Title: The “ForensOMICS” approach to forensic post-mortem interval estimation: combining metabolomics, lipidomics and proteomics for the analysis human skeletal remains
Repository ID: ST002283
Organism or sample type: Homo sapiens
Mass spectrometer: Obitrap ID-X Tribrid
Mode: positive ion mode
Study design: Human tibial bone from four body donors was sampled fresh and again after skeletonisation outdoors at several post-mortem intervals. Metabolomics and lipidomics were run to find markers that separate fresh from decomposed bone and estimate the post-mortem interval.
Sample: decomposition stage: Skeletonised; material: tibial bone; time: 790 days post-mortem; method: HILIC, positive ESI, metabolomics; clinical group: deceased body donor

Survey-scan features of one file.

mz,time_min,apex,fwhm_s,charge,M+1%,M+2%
520.3313,9.92,1.6e5,33,-,-,-
571.4271,9.92,1.5e5,32,2,54,-
681.9938,9.92,1.5e5,26,-,-,-
281.1212,9.92,1.3e5,4,-,-,-
564.3572,9.92,1.2e5,40,-,-,-
711.5029,9.92,1.2e5,5,-,-,-
259.1392,9.92,1.2e5,3,-,-,-
791.5574,9.92,1.1e5,15,2,74,-
463.2267,9.92,1.1e5,6,-,-,-
535.2585,9.92,1.0e5,5,1,19,-
601.4377,9.92,1.0e5,17,1,36,-
321.1524,9.92,1.0e5,5,-,-,-
336.1633,9.92,9.7e4,7,1,19,-
464.2221,9.92,9.4e4,8,1,24,-
652.4097,9.92,8.9e4,17,-,-,-
549.9159,9.92,8.4e4,25,-,-,-
328.2320,9.92,7.6e4,8,-,-,-
452.2496,9.92,7.6e4,5,-,-,-
449.2113,9.92,7.5e4,5,-,-,-
623.9523,9.92,7.1e4,33,-,-,-
326.3773,9.92,6.9e4,5,-,-,-
327.2003,9.92,6.6e4,18,-,-,-
603.2847,9.92,6.4e4,5,-,-,-
427.2292,9.92,6.4e4,4,-,-,-
575.2896,9.92,6.3e4,4,-,-,-
708.3293,9.92,6.1e4,5,-,-,-
638.4695,9.92,6.1e4,9,-,-,-
777.5418,9.92,6.0e4,7,-,-,-
557.9135,9.92,5.9e4,4,-,-,-
948.7166,9.92,5.8e4,6,1,48,-
174.7934,9.92,5.7e4,6,-,-,-
441.2449,9.92,5.6e4,8,-,-,-
879.6088,9.92,5.3e4,4,-,-,-
772.6124,9.92,5.2e4,4,-,-,-
230.1492,9.92,5.2e4,3,-,-,-
687.4302,9.92,5.2e4,8,-,-,-
581.3041,9.92,5.0e4,4,-,-,-
643.4042,9.92,5.0e4,3,-,-,-
302.1814,9.95,9.6e4,5,-,-,-
173.4613,9.95,6.6e4,4,-,-,-
168.0738,9.96,3.2e5,3,-,-,-
126.0545,9.96,3.0e5,14,-,-,-
125.9858,9.96,1.6e5,19,-,-,-
667.4770,9.96,1.2e5,10,-,-,-
453.2450,9.96,1.1e5,9,1,32,-
392.1901,9.96,1.1e5,9,-,-,-
608.3836,9.96,1.1e5,14,-,-,-
527.4012,9.96,1.0e5,23,2,54,-
437.2112,9.96,1.0e5,5,-,-,-
566.2919,9.96,9.9e4,4,-,-,-
198.0843,9.96,9.7e4,4,-,-,-
456.2445,9.96,9.0e4,6,-,-,-
712.0046,9.96,7.3e4,16,-,-,-
591.2857,9.96,6.2e4,7,-,-,-
590.2893,9.96,6.1e4,7,-,-,-
792.5610,9.96,6.0e4,2,-,-,-
726.5219,9.96,5.8e4,6,-,-,-
532.2485,9.96,5.8e4,6,-,-,-
510.2684,9.96,5.5e4,8,-,-,-
491.3730,9.96,5.3e4,5,-,-,-
399.2061,9.96,5.2e4,5,-,-,-
415.2294,9.96,4.9e4,7,-,-,-
382.2559,9.97,5.1e4,3,-,-,-
398.2027,9.99,2.3e5,6,-,-,-
287.2181,9.99,1.3e5,5,1,12,-
359.1918,9.99,1.2e5,4,-,-,-
393.1855,9.99,1.0e5,5,-,-,-
356.1921,9.99,7.9e4,5,-,-,-
378.1745,9.99,6.4e4,5,-,-,-
253.1263,10.00,1.3e5,4,-,-,-
324.1633,10.00,1.2e5,9,-,-,-
231.1444,10.00,7.7e4,4,-,-,-
429.2923,10.00,6.2e4,4,-,-,-
126.0545,10.01,3.1e5,5,-,-,-
475.2266,10.01,1.1e5,6,-,-,-
357.1760,10.02,1.5e5,4,-,-,-
173.4594,10.02,1.4e5,6,-,-,-
345.1761,10.02,8.1e4,5,-,-,-
704.5086,10.02,7.9e4,25,-,-,-
386.2029,10.02,7.8e4,5,-,-,-
394.1689,10.02,7.5e4,3,-,-,-
404.1897,10.02,6.5e4,7,-,-,-
430.2287,10.02,6.2e4,5,-,-,-
579.9263,10.02,6.0e4,21,2,43,-
352.1583,10.02,5.6e4,4,-,-,-
778.0433,10.02,5.6e4,5,-,-,-
581.2545,10.02,5.6e4,5,-,-,-
520.2473,10.02,5.5e4,5,-,-,-
665.4172,10.02,5.2e4,16,-,-,-
644.3109,10.02,5.0e4,6,-,-,-
324.9458,10.02,5.0e4,4,-,-,-
531.2523,10.03,1.1e5,5,-,-,-
681.4920,10.05,2.1e5,21,1,34,-
125.9858,10.05,2.0e5,5,-,-,-
382.2081,10.05,1.9e5,9,-,-,-
413.2137,10.05,1.5e5,4,1,17,-
509.2703,10.05,1.5e5,5,-,-,-
770.0460,10.05,1.3e5,7,-,-,-
370.2080,10.05,9.9e4,5,-,-,-
343.2081,10.05,9.2e4,6,-,-,-
645.9654,10.05,9.1e4,6,-,-,-
301.2337,10.05,7.9e4,6,-,-,-
435.1953,10.05,7.9e4,5,-,-,-
454.2287,10.05,7.5e4,9,-,-,-
814.0720,10.05,6.9e4,27,-,-,-
572.4306,10.05,6.9e4,2,-,-,-
443.2240,10.05,6.5e4,6,-,-,-
460.3109,10.05,5.8e4,10,-,-,-
385.2076,10.05,5.5e4,5,-,-,-
269.1211,10.05,5.5e4,7,-,-,-
753.4694,10.05,5.0e4,2,-,-,-
456.2557,10.08,6.5e4,5,-,-,-
118.0857,10.08,3.1e5,6,-,-,-
549.4143,10.08,1.4e5,32,-,-,-
295.1367,10.08,1.2e5,3,-,-,-
173.4613,10.08,9.3e4,3,-,-,-
511.2496,10.08,8.1e4,5,-,-,-
505.3886,10.08,7.8e4,18,-,-,-
533.7164,10.08,6.5e4,3,3,52,-
323.1316,10.08,6.5e4,4,-,-,-
756.0300,10.08,6.4e4,6,-,-,-
632.3112,10.08,5.6e4,4,-,-,-
483.2552,10.08,5.6e4,6,-,-,-
740.4616,10.08,5.4e4,7,-,-,-
521.3341,10.08,5.4e4,5,-,-,-
246.1440,10.09,1.8e5,3,-,-,-
146.9798,10.09,1.2e5,55,-,-,-
132.0650,10.10,5.6e4,9,-,-,-
244.1283,10.14,2.5e5,6,1,12,-
704.0073,10.14,1.4e5,4,-,-,-
230.1967,10.14,1.3e5,3,-,-,-
402.1975,10.14,1.2e5,4,-,-,-
296.1319,10.14,1.0e5,4,-,-,-
392.1900,10.14,9.7e4,5,-,-,-
384.2714,10.14,9.4e4,6,1,19,-
266.1102,10.14,8.9e4,6,-,-,-
773.3839,10.14,6.5e4,5,1,29,-
499.2499,10.14,6.3e4,5,1,26,-
563.4014,10.14,6.1e4,6,-,-,-
274.0912,10.14,5.9e4,4,-,-,-
561.2742,10.14,5.2e4,3,-,-,-
226.1654,10.14,5.0e4,4,-,-,-
526.2604,10.17,5.2e4,5,-,-,-
203.0397,10.18,1.1e5,4,-,-,-
414.1976,10.18,8.8e4,5,-,-,-
325.9798,10.18,6.6e4,3,-,-,-
352.1584,10.20,7.2e4,5,-,-,-
453.2448,10.20,6.0e4,5,-,-,-
189.1340,10.21,2.0e5,5,-,-,-
393.1854,10.21,7.1e4,5,-,-,-
510.2659,10.21,6.0e4,7,-,-,-
412.2185,10.21,5.0e4,6,-,-,-
475.2263,10.21,4.9e4,6,-,-,-
118.0858,10.22,2.1e5,5,-,-,-
116.0701,10.23,8.0e4,9,-,-,-
217.0552,10.24,6.0e4,4,-,-,-
229.1175,10.25,2.8e5,5,1,9,-
125.9857,10.25,1.9e5,6,-,-,-
341.1247,10.25,8.9e4,5,-,-,-
343.2081,10.28,5.6e4,6,-,-,-
286.1388,10.31,2.2e5,9,1,15,-
228.1811,10.31,2.1e5,5,1,13,-
441.2448,10.31,7.9e4,5,-,-,-
463.2269,10.31,6.7e4,3,-,-,-
357.1761,10.31,6.6e4,7,-,-,-
495.7948,10.31,5.4e4,7,2,51,-
322.1476,10.33,2.1e5,4,1,14,-
281.1211,10.33,1.2e5,4,-,-,-
259.1392,10.33,4.9e4,10,-,-,-
300.1657,10.34,1.0e5,4,-,-,-
645.4641,10.34,9.8e4,5,-,-,-
660.4829,10.34,8.0e4,6,-,-,-
125.9858,10.35,2.3e5,10,-,-,-
184.9849,10.35,1.8e5,19,-,-,-
383.1922,10.35,1.4e5,9,1,17,-
139.9874,10.35,1.2e5,16,-,-,-
143.9585,10.35,9.3e4,16,-,-,-
494.8107,10.36,5.7e4,8,-,-,-
244.1284,10.36,5.4e4,5,-,-,-
327.7050,10.36,5.3e4,4,-,-,-
510.2659,10.39,5.8e4,5,-,-,-
303.8828,10.42,1.1e5,12,-,-,-
306.8921,10.42,9.0e4,19,-,-,-
186.9803,10.42,7.2e4,17,-,-,-
140.9952,10.42,6.6e4,19,-,-,-
285.1548,10.43,1.5e5,6,1,16,-
511.2496,10.44,7.2e4,9,1,30,-
287.2181,10.46,6.3e4,8,-,-,-
200.1751,10.46,5.0e4,5,-,-,-
189.0864,10.49,1.2e5,4,-,-,-
118.0858,10.51,2.5e5,12,-,-,-
125.9858,10.51,2.2e5,6,-,-,-
145.0966,10.51,2.0e5,15,-,-,-
535.3987,10.52,6.3e4,12,-,-,-
608.3505,10.52,5.3e4,4,2,74,-
356.1922,10.53,1.6e5,4,1,14,-
378.1745,10.53,8.1e4,4,-,-,-
557.9135,10.53,6.0e4,10,-,-,-
259.1392,10.55,5.6e4,5,-,-,-
130.1586,10.56,3.0e5,20,-,-,-
133.0854,10.56,4.9e4,130,-,-,-
501.2444,10.59,9.2e4,5,-,-,-
317.1922,10.61,1.0e5,4,-,-,-
125.9858,10.62,2.6e5,5,-,-,-
510.2656,10.62,8.1e4,5,1,19,-
286.1387,10.62,5.4e4,6,-,-,-
283.1869,10.64,1.4e5,5,1,12,-
145.0966,10.65,1.9e5,9,-,-,-
258.1092,10.66,6.8e4,5,-,-,-
398.2025,10.66,6.7e4,5,-,-,-
357.1760,10.66,5.0e4,8,-,-,-
281.1211,10.67,7.9e4,4,-,-,-
453.2923,10.71,6.4e4,5,-,-,-
344.2398,10.72,5.3e4,9,-,-,-
125.9858,10.73,2.2e5,5,-,-,-
154.1334,10.73,1.5e5,4,-,-,-
220.1049,10.73,1.3e5,3,-,-,-
173.4602,10.73,8.6e4,2,-,-,-
342.1764,10.73,7.7e4,5,-,-,-
439.2292,10.74,6.3e4,7,1,27,-
413.2137,10.75,5.2e4,5,-,-,-
435.1954,10.76,4.9e4,4,-,-,-
345.2239,10.77,6.5e4,6,-,-,-
485.2344,10.77,5.4e4,5,-,-,-
121.9657,10.78,5.2e4,68,-,-,-
112.0865,10.80,5.6e4,7,-,-,-
356.2397,10.81,8.9e4,6,-,-,-
416.2845,10.81,6.7e4,9,-,-,-
594.4433,10.81,6.4e4,16,-,-,-
379.2084,10.83,9.6e4,5,-,-,-
188.1751,10.83,5.8e4,5,-,-,-
125.9858,10.85,2.7e5,6,-,-,-
558.2650,10.86,7.7e4,5,1,30,-
118.0858,10.87,2.8e5,8,-,-,-
202.1656,10.87,2.1e5,5,1,8,-
257.1963,10.89,8.8e4,4,1,12,-
568.2705,10.93,5.2e4,6,-,-,-
343.1604,10.94,6.2e4,5,-,-,-
173.4595,10.94,4.9e4,2,-,-,-
125.9858,10.96,2.7e5,5,-,-,-
494.8106,10.96,8.1e4,6,-,-,-
471.7945,10.96,5.9e4,3,-,-,-
510.3133,10.96,5.5e4,5,-,-,-
131.1287,10.97,7.5e4,3,-,-,-
259.1869,10.97,6.2e4,5,-,-,-
338.1425,10.97,5.6e4,4,-,-,-
285.2025,10.99,8.1e4,5,-,-,-
118.0858,11.00,3.1e5,19,-,-,-
117.1382,11.00,5.4e4,94,-,-,-
593.9419,11.02,1.2e5,25,-,-,-
601.4376,11.02,1.1e5,75,-,-,-
579.4245,11.02,1.1e5,32,-,-,-
356.2398,11.02,1.0e5,3,-,-,-
748.5344,11.02,8.5e4,7,-,-,-
733.5158,11.02,8.5e4,9,1,37,-
813.5700,11.02,7.4e4,6,-,-,-
616.4566,11.02,6.1e4,24,-,-,-
173.4620,11.02,5.7e4,2,-,-,-
186.1343,11.05,5.3e4,5,-,-,-
125.9858,11.08,2.7e5,7,-,-,-
220.1497,11.08,8.3e4,6,3,42,-
328.2324,11.11,1.1e5,5,1,9,-
342.2241,11.15,5.9e4,4,-,-,-
367.1206,11.16,1.0e5,5,1,13,-
259.1869,11.20,1.5e5,6,1,10,-
365.1050,11.22,6.7e4,5,-,-,-
471.7946,11.38,5.6e4,7,-,-,-
118.0858,11.42,2.9e5,17,-,-,-
388.2537,11.42,2.0e5,218,-,-,-
303.8827,11.42,1.1e5,6,-,-,-
494.8106,11.42,1.0e5,6,1,14,-
667.9787,11.42,7.5e4,18,-,-,-
186.9803,11.42,6.0e4,9,-,-,-
143.9585,11.42,5.5e4,6,-,-,-
577.7423,11.42,5.0e4,8,3,109,-
665.4177,11.56,5.5e4,3,-,-,-
130.1586,11.59,3.3e5,57,-,-,-
689.4897,11.59,8.4e4,12,-,-,-
372.2588,11.59,7.6e4,10,-,-,-
284.2058,11.59,5.7e4,27,-,-,-
814.0724,11.59,5.3e4,5,-,-,-
145.0967,11.68,2.2e5,177,1,8,-
356.9086,11.72,5.9e4,47,-,-,-
202.2271,11.79,1.8e5,7,1,11,-
130.1586,11.91,3.1e5,25,-,-,-
240.1797,11.91,5.1e4,62,-,-,-
174.1344,11.92,1.4e5,6,1,8,-
288.9209,12.00,2.3e5,62,-,-,-
220.9338,12.00,1.4e5,65,-,-,-
282.9041,12.00,6.8e4,58,-,-,-
121.9657,12.03,7.9e4,96,-,-,-
152.9466,12.13,6.3e4,89,-,-,-
350.8917,12.17,6.7e4,51,-,-,-
130.1586,12.21,2.4e5,91,-,-,-
143.9963,12.23,1.3e5,85,-,-,-
494.8104,12.37,5.7e4,5,-,-,-
303.8827,12.37,5.3e4,10,-,-,-
164.9200,12.50,1.0e5,36,-,-,-
226.8902,12.52,5.5e4,30,-,-,-
376.8197,12.56,5.9e4,4,-,-,-
269.9252,12.58,4.9e4,15,-,-,-
381.8735,12.60,1.0e5,10,-,-,-
252.9762,12.60,7.2e4,7,-,-,-
481.9020,12.60,6.8e4,7,-,-,-
248.0208,12.61,6.4e4,6,-,-,-
367.9705,12.61,5.0e4,7,-,-,-
366.9089,12.62,1.2e5,10,-,-,-
292.9410,12.62,6.9e4,14,-,-,-
486.8575,12.63,6.1e4,10,-,-,-
386.8288,12.66,5.8e4,13,-,-,-
118.0858,12.72,3.3e5,85,-,-,-
142.9381,12.72,1.8e5,20,-,-,-
262.8870,12.72,1.7e5,19,-,-,-
371.8643,12.72,1.1e5,15,-,-,-
297.8964,12.72,8.1e4,15,-,-,-
382.8365,12.72,6.2e4,12,-,-,-
195.9580,12.72,6.1e4,25,-,-,-
284.8687,12.78,5.2e4,9,-,-,-
164.9199,12.84,7.7e4,15,-,-,-
494.8106,12.85,5.5e4,3,-,-,-
128.0188,12.89,1.1e5,4,-,-,-
202.9965,12.96,9.9e4,13,1,12,17
128.0188,12.98,2.9e5,13,1,13,-
110.0083,12.99,2.3e5,13,-,-,-
121.9657,13.09,9.1e4,59,-,-,-
128.0188,13.25,1.0e5,24,-,-,-
124.0865,13.27,6.6e4,2,-,-,-
127.0578,13.42,7.4e4,96,-,-,-
288.9208,13.51,7.4e4,29,-,-,-
226.8902,13.52,6.1e4,30,-,-,-
124.0865,13.56,6.6e4,3,-,-,-
182.9845,13.56,5.4e4,7,-,-,-
356.8480,13.61,5.1e4,13,-,-,-
126.9891,13.64,9.7e4,4,-,-,-
121.9657,13.65,8.1e4,26,-,-,-
195.9580,13.66,6.1e4,57,-,-,-
448.8329,13.71,8.9e4,17,-,-,-
112.9780,13.71,6.8e4,27,-,-,-
275.8865,13.71,6.6e4,5,-,-,-
492.8425,13.71,5.1e4,10,-,-,-
250.9378,13.72,6.9e4,21,-,-,-
474.8318,13.73,2.9e5,13,-,-,-
412.8620,13.73,2.4e5,20,1,7,-
362.8851,13.73,2.3e5,19,1,5,-
385.9014,13.73,1.5e5,16,1,16,-
542.8188,13.73,1.3e5,17,-,-,-
604.7890,13.73,1.2e5,11,1,13,-
307.9049,13.73,8.5e4,27,-,-,-
173.4595,13.73,7.6e4,2,-,-,-
144.9915,13.73,7.5e4,23,-,-,-
129.9807,13.73,7.2e4,20,-,-,-
734.7465,13.73,5.9e4,10,-,-,-
516.8196,13.73,5.9e4,24,-,-,-
318.8750,13.73,5.6e4,20,-,-,-
672.7763,13.73,5.5e4,13,-,-,-
578.7896,13.73,5.4e4,12,-,-,-
344.8745,13.74,2.6e5,16,-,-,-
129.9786,13.74,9.5e4,26,-,-,-
162.0068,13.74,6.6e4,28,-,-,-
102.9698,13.75,1.1e5,25,-,-,-
118.0858,13.78,1.5e5,3,-,-,-
273.9537,13.78,8.5e4,20,-,-,-
124.0865,13.79,2.1e5,3,-,-,-
386.8632,13.81,7.7e4,37,-,-,-
480.8490,13.81,7.4e4,38,-,-,-
325.9154,13.81,5.0e4,16,-,-,-
118.0858,13.85,1.4e5,6,1,7,-
300.9145,13.86,5.1e4,23,-,-,-
127.0578,13.91,9.0e4,8,-,-,-
159.9686,13.94,6.3e4,6,-,-,-
141.9581,13.99,3.1e5,2,-,-,-
124.0865,13.99,1.9e5,2,-,-,-
182.9845,13.99,1.5e5,2,-,-,-
113.9633,13.99,6.8e4,5,-,-,-
126.9891,14.00,1.2e5,17,-,-,-
118.0858,14.08,1.9e5,12,-,-,-
118.0858,14.17,1.6e5,11,-,-,-
121.9657,14.21,7.0e4,20,-,-,-
124.0865,14.23,2.0e5,3,-,-,-
303.8828,14.24,1.5e5,2,-,-,-
184.9849,14.24,1.2e5,2,-,-,-
139.9874,14.24,9.1e4,3,-,-,-
143.9585,14.24,5.7e4,2,-,-,-
275.8867,14.25,6.1e4,5,-,-,-
293.8972,14.25,5.8e4,5,-,-,-
316.9131,14.25,5.7e4,4,-,-,-
392.8147,14.25,5.2e4,5,-,-,-
127.0580,14.34,7.3e4,3,-,-,-
124.0865,14.36,2.5e5,2,-,-,-
124.0865,14.44,2.1e5,4,-,-,-
118.0858,14.50,1.7e5,16,-,-,-
130.1585,14.50,1.5e5,4,-,-,-
124.0865,14.59,1.8e5,4,-,-,-
579.4246,14.59,5.6e4,2,-,-,-
769.5440,14.59,5.1e4,6,-,-,-
124.0866,14.71,1.6e5,3,-,-,-
124.0865,14.79,3.3e5,3,-,-,-
118.0858,14.80,2.1e5,18,-,-,-
703.5050,14.80,9.8e4,3,-,-,-
593.9419,14.80,8.2e4,6,-,-,-
659.9809,14.80,8.1e4,3,-,-,-
328.2319,14.80,5.5e4,8,-,-,-
557.4111,14.80,5.3e4,3,-,-,-
